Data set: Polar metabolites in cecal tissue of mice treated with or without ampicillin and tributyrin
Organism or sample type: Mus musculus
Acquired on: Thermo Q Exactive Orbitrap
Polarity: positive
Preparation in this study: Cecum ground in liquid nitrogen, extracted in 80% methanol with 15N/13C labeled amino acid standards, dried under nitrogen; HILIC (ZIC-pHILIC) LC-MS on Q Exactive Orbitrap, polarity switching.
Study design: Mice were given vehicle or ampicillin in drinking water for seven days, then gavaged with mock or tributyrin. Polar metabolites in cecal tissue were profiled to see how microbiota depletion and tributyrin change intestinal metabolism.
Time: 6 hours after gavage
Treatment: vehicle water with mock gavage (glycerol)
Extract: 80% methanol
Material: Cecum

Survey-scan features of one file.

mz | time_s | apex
72.957 | 11 | 3.5e4
72.963 | 29 | 4.5e4
72.966 | 45 | 4.0e4
72.968 | 51 | 4.4e4
72.969 | 57 | 4.5e4
72.971 | 71 | 4.0e4
72.972 | 79 | 4.5e4
72.973 | 90 | 4.5e4
72.974 | 100 | 4.8e4
492.324 | 112 | 4.6e5
792.550 | 112 | 4.0e5
766.535 | 112 | 2.8e5
795.570 | 112 | 2.0e5
832.583 | 112 | 8.6e4
865.652 | 112 | 4.8e4
361.274 | 114 | 2.0e5
369.352 | 114 | 9.1e4
142.123 | 114 | 9.0e4
389.305 | 114 | 5.8e4
475.297 | 114 | 5.6e5
628.538 | 114 | 4.8e5
862.558 | 114 | 4.3e5
743.544 | 114 | 3.6e5
843.515 | 114 | 3.1e5
701.511 | 114 | 3.0e5
812.541 | 114 | 2.9e5
748.582 | 114 | 2.8e5
805.535 | 114 | 2.7e5
703.525 | 114 | 2.3e5
810.527 | 114 | 2.2e5
729.542 | 114 | 2.1e5
740.524 | 114 | 2.0e5
789.578 | 114 | 1.9e5
656.318 | 114 | 1.8e5
672.342 | 114 | 1.6e5
753.542 | 114 | 1.5e5
822.565 | 114 | 1.5e5
727.526 | 114 | 1.4e5
728.604 | 114 | 1.4e5
692.522 | 114 | 1.3e5
